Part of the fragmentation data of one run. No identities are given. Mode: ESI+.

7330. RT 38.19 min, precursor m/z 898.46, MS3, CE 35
trace, ≤ 5 %: 863.399	609.202	575.364	480.767	437.229	298.259
minor, 5–25 %: 881.540	880.573	801.658	770.515	752.416	734.448	708.559	653.289	635.568	542.498	455.416	409.329	322.230
dominant, > 60 %: 552.404

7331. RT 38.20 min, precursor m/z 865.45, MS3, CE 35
trace, ≤ 5 %: 835.761	820.035	718.270	667.534	626.261	542.336	535.998	504.069
minor, 5–25 %: 837.380	829.472	760.392	752.483	734.248	681.519	635.528	621.579	540.176	524.422	437.338
major, 25–60 %: 732.506	649.516
dominant, > 60 %: 847.581

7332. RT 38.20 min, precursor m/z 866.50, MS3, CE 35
minor, 5–25 %: 836.771	779.731	767.863	761.442	760.372	753.520	735.370	733.234	732.219	717.274	682.537	664.533	650.552	649.547	636.644	606.249	536.482	507.374	437.426	324.281
major, 25–60 %: 847.585
dominant, > 60 %: 848.538

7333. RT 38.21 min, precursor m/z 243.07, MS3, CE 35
minor, 5–25 %: 215.984
major, 25–60 %: 225.975
dominant, > 60 %: 200.029	198.065	172.063

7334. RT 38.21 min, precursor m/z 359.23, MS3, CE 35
trace, ≤ 5 %: 289.391	284.842	222.269	197.057
minor, 5–25 %: 323.202	315.099	281.281	280.307	211.805
major, 25–60 %: 341.244
dominant, > 60 %: 316.246	243.168

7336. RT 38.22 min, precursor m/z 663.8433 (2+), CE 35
trace, ≤ 5 %: 979.530	801.547	526.207	342.306
minor, 5–25 %: 1162.552	1081.536	985.582	984.494	897.601	866.614	461.421	429.249
major, 25–60 %: 1180.641	1179.732	898.527	752.409	575.338	462.341
dominant, > 60 %: 865.512

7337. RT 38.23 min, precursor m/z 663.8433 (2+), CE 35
trace, ≤ 5 %: 1082.591	444.240
minor, 5–25 %: 1181.561	1179.596	1162.551	1081.647	986.597	984.896	899.583	753.420	645.985	461.719	429.235	342.124
major, 25–60 %: 985.601	866.472	752.390	575.435	462.414
dominant, > 60 %: 1180.582	898.460	865.505

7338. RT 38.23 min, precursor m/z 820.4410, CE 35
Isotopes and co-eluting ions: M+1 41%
minor, 5–25 %: 803.461	785.275	698.458	680.468	634.394	587.235	566.271	551.187	521.192	500.292	464.292	438.228	437.464	434.382	369.085	351.124
major, 25–60 %: 697.348	679.334	569.237	482.236
dominant, > 60 %: 802.426	715.420

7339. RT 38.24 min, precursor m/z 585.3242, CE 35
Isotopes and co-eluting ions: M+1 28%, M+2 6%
trace, ≤ 5 %: 197.088
minor, 5–25 %: 568.355	550.235	454.190	409.143
major, 25–60 %: 437.067	328.293
dominant, > 60 %: 567.386

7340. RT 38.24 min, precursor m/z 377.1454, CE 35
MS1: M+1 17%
minor, 5–25 %: 359.262
dominant, > 60 %: 243.152

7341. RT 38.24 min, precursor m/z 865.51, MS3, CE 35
trace, ≤ 5 %: 721.485
minor, 5–25 %: 837.579	829.348	820.201	778.728	760.350	752.508	734.505	718.441	667.500	649.503	635.491	621.356	605.467	536.370	437.238	324.349
major, 25–60 %: 732.390
dominant, > 60 %: 847.486

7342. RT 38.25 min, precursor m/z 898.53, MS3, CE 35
trace, ≤ 5 %: 881.497	637.257	538.508	534.460	437.415	324.315
minor, 5–25 %: 654.692	653.387	455.368	438.309	340.306
major, 25–60 %: 880.600	752.474
dominant, > 60 %: 552.326

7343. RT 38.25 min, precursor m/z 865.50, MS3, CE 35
trace, ≤ 5 %: 750.734	736.510	653.252
minor, 5–25 %: 837.144	829.422	820.747	760.507	752.572	734.630	732.440	663.317	649.604	635.464	623.269	605.324	536.388	437.438
dominant, > 60 %: 847.423

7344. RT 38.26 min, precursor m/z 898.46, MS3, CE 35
trace, ≤ 5 %: 783.249	534.624
minor, 5–25 %: 880.634	801.440	752.355	724.230	708.484	653.500	651.101	575.353	540.339	455.290	437.328	340.198	324.355
dominant, > 60 %: 552.305

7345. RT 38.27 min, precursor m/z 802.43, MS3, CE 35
minor, 5–25 %: 766.497	697.238	679.235	662.116	503.382	472.274	464.484	438.022	334.227	320.892
major, 25–60 %: 785.554	767.378	587.433	551.455	500.372	482.133	455.763	454.239	369.103
dominant, > 60 %: 784.434	616.351	569.390

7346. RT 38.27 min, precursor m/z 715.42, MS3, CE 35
trace, ≤ 5 %: 696.837	655.632	485.093	300.164
minor, 5–25 %: 698.434	662.507	587.487	569.263	551.391	529.308	511.325	500.379	472.381	464.164	454.260	416.323	369.127	351.144	254.769
major, 25–60 %: 679.209	482.251
dominant, > 60 %: 697.485

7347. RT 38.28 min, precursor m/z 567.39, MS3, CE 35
trace, ≤ 5 %: 391.138
minor, 5–25 %: 454.395	408.106	337.201	197.031	169.126
major, 25–60 %: 549.319	212.059
dominant, > 60 %: 436.290	328.326	240.126

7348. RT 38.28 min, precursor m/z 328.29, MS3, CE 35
trace, ≤ 5 %: 310.212
minor, 5–25 %: 169.091
dominant, > 60 %: 197.081

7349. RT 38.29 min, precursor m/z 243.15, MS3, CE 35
minor, 5–25 %: 216.207
major, 25–60 %: 225.993
dominant, > 60 %: 200.002	198.050	172.080

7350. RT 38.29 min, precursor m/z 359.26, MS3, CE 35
trace, ≤ 5 %: 315.046	311.127	285.244	280.167	244.168
minor, 5–25 %: 297.240	281.212	272.256	238.036	199.132
major, 25–60 %: 341.235
dominant, > 60 %: 316.243	243.074

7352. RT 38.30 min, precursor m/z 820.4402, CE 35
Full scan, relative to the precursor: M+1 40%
minor, 5–25 %: 803.439	784.417	680.456	584.129	569.353	566.208	551.275	521.208	500.219	497.233	464.178	438.077	434.138	369.159	351.041
major, 25–60 %: 697.301	679.338	634.502	587.461	482.210
dominant, > 60 %: 802.465	715.442

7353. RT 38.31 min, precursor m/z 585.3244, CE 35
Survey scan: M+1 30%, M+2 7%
minor, 5–25 %: 568.385	550.208	454.275	436.468	409.092
major, 25–60 %: 437.269	328.199
dominant, > 60 %: 567.373

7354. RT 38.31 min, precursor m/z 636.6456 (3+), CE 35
minor, 5–25 %: 1881.582	824.597	805.690	797.565	787.800	782.513	781.601	750.132	742.878	732.203	627.385	610.152	576.008	564.013	263.137
major, 25–60 %: 823.775	624.932	608.964
dominant, > 60 %: 815.300	814.535	796.779	619.009

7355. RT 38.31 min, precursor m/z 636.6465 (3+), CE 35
minor, 5–25 %: 1877.480	805.604	782.183	781.500	760.591	759.235	754.349	749.657	732.261	627.608	626.894	618.024	608.910	579.618	575.868
major, 25–60 %: 815.098	814.491	624.896	263.145
dominant, > 60 %: 823.695	796.663	618.922

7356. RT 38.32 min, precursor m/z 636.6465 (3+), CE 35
minor, 5–25 %: 824.562	815.644	806.567	805.697	797.571	782.632	782.014	781.399	759.181	750.292	625.486	618.556	613.061	609.641	608.844	575.860	263.157
major, 25–60 %: 823.703	796.700	624.875
dominant, > 60 %: 814.769	619.184

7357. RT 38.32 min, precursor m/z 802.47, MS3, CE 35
minor, 5–25 %: 766.375	697.640	653.559	551.556	524.518	523.200	500.541	499.873	455.796	436.000	420.959	334.139	303.173
major, 25–60 %: 785.359	767.454	616.459	587.371	569.332	482.082	438.181	369.004
dominant, > 60 %: 784.376

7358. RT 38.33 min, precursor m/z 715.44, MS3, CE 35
minor, 5–25 %: 698.327	680.732	679.711	569.240	566.182	558.629	551.186	529.483	500.330	464.253	455.934	454.298	438.125	398.270	369.244	306.066
major, 25–60 %: 587.353	482.204
dominant, > 60 %: 697.421

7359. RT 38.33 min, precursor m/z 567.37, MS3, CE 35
trace, ≤ 5 %: 418.378
minor, 5–25 %: 521.327	454.352	408.439	337.203	197.107
major, 25–60 %: 549.465	212.104
dominant, > 60 %: 436.314	328.202	240.086

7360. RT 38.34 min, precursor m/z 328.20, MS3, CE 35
minor, 5–25 %: 310.242	169.152
dominant, > 60 %: 197.011

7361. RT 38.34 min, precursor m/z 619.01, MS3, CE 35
trace, ≤ 5 %: 434.362
minor, 5–25 %: 607.080	557.526	555.607	552.887	406.828	392.025	385.912	374.292	366.275	351.218	263.947
major, 25–60 %: 610.531	602.911	600.945	488.695	440.020
dominant, > 60 %: 609.378	563.944	263.197

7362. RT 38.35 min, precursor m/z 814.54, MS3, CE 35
minor, 5–25 %: 797.490	787.865	742.609
major, 25–60 %: 781.725
dominant, > 60 %: 796.632

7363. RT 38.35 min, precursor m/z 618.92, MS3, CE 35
minor, 5–25 %: 609.906	609.280	606.802	594.783	570.142	564.549	557.842	552.416	547.233	531.484	525.543	521.883	499.009	485.473	366.264	264.335	180.790
major, 25–60 %: 603.450	488.795	439.772
dominant, > 60 %: 563.906	263.241

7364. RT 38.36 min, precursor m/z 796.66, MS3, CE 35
minor, 5–25 %: 781.793	764.568	753.231	750.107	748.043	727.913	723.561	706.533	667.057	665.633	643.958	604.200	552.339	497.421
major, 25–60 %: 782.399	765.318	732.891	714.772	603.069
dominant, > 60 %: 788.115	787.492	778.434

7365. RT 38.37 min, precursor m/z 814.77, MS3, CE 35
trace, ≤ 5 %: 754.540
minor, 5–25 %: 787.613	742.680
major, 25–60 %: 781.726
dominant, > 60 %: 796.752

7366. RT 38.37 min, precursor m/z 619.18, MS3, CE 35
trace, ≤ 5 %: 479.941	373.667
minor, 5–25 %: 610.291	594.950	558.477	488.877	479.274	455.409	426.736	412.889	392.178	313.285	195.872
major, 25–60 %: 564.477	557.768	552.707	531.801	440.239
dominant, > 60 %: 563.819	263.193

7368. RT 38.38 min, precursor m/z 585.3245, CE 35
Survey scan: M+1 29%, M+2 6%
trace, ≤ 5 %: 197.067
minor, 5–25 %: 568.324	550.188	454.252	409.066
major, 25–60 %: 437.039	328.228
dominant, > 60 %: 567.374

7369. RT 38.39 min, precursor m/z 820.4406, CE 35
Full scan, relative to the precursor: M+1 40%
minor, 5–25 %: 803.457	784.443	776.908	698.469	680.404	634.413	569.370	566.228	551.281	521.261	500.408	464.100	456.300	416.152	369.145	351.123
major, 25–60 %: 697.342	679.310	587.216	482.294
dominant, > 60 %: 802.459	715.379

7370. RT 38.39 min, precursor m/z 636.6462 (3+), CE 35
trace, ≤ 5 %: 620.060	610.229
minor, 5–25 %: 823.478	805.636	797.686	781.718	750.721	749.879	732.299	628.114	609.509	608.897	581.754	575.877	263.123
major, 25–60 %: 824.119	815.165	814.451	796.763	627.375	624.986
dominant, > 60 %: 618.944

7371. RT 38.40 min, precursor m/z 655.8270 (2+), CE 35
minor, 5–25 %: 724.417	639.407	627.333	575.796	542.246	522.425	506.259	472.409	411.143	314.108
major, 25–60 %: 1065.479	898.480	742.341	638.390	589.755	526.275	413.177
dominant, > 60 %: 1178.641	785.348	637.355	569.412	524.305

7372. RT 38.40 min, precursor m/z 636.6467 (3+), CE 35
trace, ≤ 5 %: 1850.004	731.914	575.877	440.005
minor, 5–25 %: 824.252	805.697	781.504	759.372	750.184	628.103	617.973	612.680	602.963	488.958	263.159
major, 25–60 %: 823.599	796.681	624.858	608.919
dominant, > 60 %: 814.712	627.086	618.926

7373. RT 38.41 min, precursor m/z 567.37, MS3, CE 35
trace, ≤ 5 %: 169.152
minor, 5–25 %: 531.298	521.386	418.447	408.324	337.243	212.183	197.134
major, 25–60 %: 549.508
dominant, > 60 %: 436.204	328.280	240.135

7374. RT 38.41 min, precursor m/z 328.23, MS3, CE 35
trace, ≤ 5 %: 310.398	231.277
major, 25–60 %: 169.076
dominant, > 60 %: 197.001

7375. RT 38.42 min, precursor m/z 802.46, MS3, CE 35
minor, 5–25 %: 785.310	767.629	758.593	754.528	661.779	653.729	653.126	587.306	584.538	503.187	500.411	456.386	438.298	420.462	416.406	350.144
major, 25–60 %: 616.341	569.466	551.444	350.789
dominant, > 60 %: 784.513	481.978

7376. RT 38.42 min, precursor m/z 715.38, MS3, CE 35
minor, 5–25 %: 602.277	549.114	533.375	369.413	300.321	282.166
major, 25–60 %: 697.104	587.398	490.632	464.510	333.850
dominant, > 60 %: 569.372	529.107	482.215	329.313

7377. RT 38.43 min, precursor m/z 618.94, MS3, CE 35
minor, 5–25 %: 613.118	603.490	602.296	595.240	586.495	555.005	552.245	542.936	522.211	513.313	478.307	415.147	386.348
major, 25–60 %: 606.859	600.654	489.017	484.100	440.437	431.455
dominant, > 60 %: 609.788	563.983	263.189

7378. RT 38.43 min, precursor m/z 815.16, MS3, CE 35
trace, ≤ 5 %: 797.689
minor, 5–25 %: 788.681	787.863	782.091	781.397	742.641	714.457
dominant, > 60 %: 796.830

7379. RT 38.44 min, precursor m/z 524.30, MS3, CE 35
trace, ≤ 5 %: 476.387	225.107
minor, 5–25 %: 494.510	437.150	427.377	393.180	365.525	334.026	227.195
major, 25–60 %: 496.422	409.433
dominant, > 60 %: 506.245

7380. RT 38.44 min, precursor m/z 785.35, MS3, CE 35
minor, 5–25 %: 617.196	522.237	504.208	437.156
major, 25–60 %: 653.578	635.411
dominant, > 60 %: 569.315

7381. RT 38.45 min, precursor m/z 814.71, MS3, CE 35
trace, ≤ 5 %: 805.538
minor, 5–25 %: 787.799	742.622	714.319
major, 25–60 %: 781.721
dominant, > 60 %: 796.711

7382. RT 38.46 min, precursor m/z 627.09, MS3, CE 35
minor, 5–25 %: 619.046	608.637	603.041	600.237	594.506	593.865	584.883	555.275	263.276
dominant, > 60 %: 618.048	609.245

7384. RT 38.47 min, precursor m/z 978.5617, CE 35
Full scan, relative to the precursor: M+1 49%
trace, ≤ 5 %: 636.504	426.354	408.294
minor, 5–25 %: 961.641	832.423	717.564	707.544	622.447	593.470	539.316	537.456	523.482	505.365	440.309
dominant, > 60 %: 735.544

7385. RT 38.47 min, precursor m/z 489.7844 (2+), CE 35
minor, 5–25 %: 539.420	440.257
major, 25–60 %: 244.190
dominant, > 60 %: 735.496

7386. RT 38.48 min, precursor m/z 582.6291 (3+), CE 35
minor, 5–25 %: 678.633	677.988	527.759	385.889	263.121
dominant, > 60 %: 743.151	742.447

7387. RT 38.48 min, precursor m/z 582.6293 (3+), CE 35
minor, 5–25 %: 678.556	677.948	527.960	263.098
dominant, > 60 %: 742.655

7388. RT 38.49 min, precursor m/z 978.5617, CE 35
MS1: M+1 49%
trace, ≤ 5 %: 553.388	538.594	505.431	426.257
minor, 5–25 %: 962.747	961.617	960.534	865.544	718.491	717.415	708.568	707.458	638.389	622.384	551.350	539.445	537.605	523.424	441.347	440.245
major, 25–60 %: 736.530
dominant, > 60 %: 735.494

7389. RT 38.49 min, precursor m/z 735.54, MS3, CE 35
trace, ≤ 5 %: 408.332	393.416
minor, 5–25 %: 707.062	699.435	638.471	594.489	593.215	549.399	521.395	426.353	409.315	398.312
major, 25–60 %: 622.561	539.475	537.472	523.361	505.347
dominant, > 60 %: 717.540	707.680

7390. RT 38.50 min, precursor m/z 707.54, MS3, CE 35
trace, ≤ 5 %: 563.354	338.682	237.188
minor, 5–25 %: 672.747	591.403	540.640	511.590	492.342	480.359	426.696	398.309	364.201	344.274
major, 25–60 %: 636.653	594.466	593.300	523.349
dominant, > 60 %: 690.388	622.282

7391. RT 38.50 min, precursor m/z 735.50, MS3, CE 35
trace, ≤ 5 %: 525.516	511.391	408.414
minor, 5–25 %: 699.433	689.423	672.545	636.580	606.640	594.584	593.573	539.456	521.682	505.320	493.373	426.235
major, 25–60 %: 622.532	523.258
dominant, > 60 %: 717.513	707.588	537.469

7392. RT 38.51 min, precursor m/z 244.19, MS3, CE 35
minor, 5–25 %: 226.120	130.065
dominant, > 60 %: 227.139	146.942

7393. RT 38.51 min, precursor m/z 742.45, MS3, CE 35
trace, ≤ 5 %: 562.893
minor, 5–25 %: 724.662	720.024	715.503	704.776	683.767	676.996	674.124	668.221	661.219	644.557	635.626	619.469	612.497	611.614	596.993	526.383
major, 25–60 %: 728.736	714.425	678.183	620.731
dominant, > 60 %: 733.793

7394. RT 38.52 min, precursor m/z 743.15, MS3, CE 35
trace, ≤ 5 %: 704.774	663.922	617.502	508.337
minor, 5–25 %: 734.634	729.262	728.450	724.891	715.584	693.916	678.507	677.767	674.249	669.191	644.457	635.697	620.568	611.749	546.182	526.167
major, 25–60 %: 714.445
dominant, > 60 %: 733.659

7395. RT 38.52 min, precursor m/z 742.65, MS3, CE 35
minor, 5–25 %: 728.551	724.714	715.442	704.582	699.230	694.337	678.209	674.225	668.266	644.675	635.413	612.790	611.478	585.515	582.435	580.017	526.349	490.398
major, 25–60 %: 714.505	661.143	620.626
dominant, > 60 %: 733.709

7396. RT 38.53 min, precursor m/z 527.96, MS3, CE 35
minor, 5–25 %: 519.764	498.383	443.087	434.499	392.450	386.353	376.788	348.469	320.168	279.247	256.115	254.289	227.495
major, 25–60 %: 509.397	484.958	456.368	371.803	328.019
dominant, > 60 %: 518.462	452.205	406.345	385.662

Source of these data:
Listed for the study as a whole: food metagenome, blank sample
MS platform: LTQ-FT (Thermo Fisher Scientific)
Run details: food: Lactic acid bacteria beverages; organism: food metagenome
Title: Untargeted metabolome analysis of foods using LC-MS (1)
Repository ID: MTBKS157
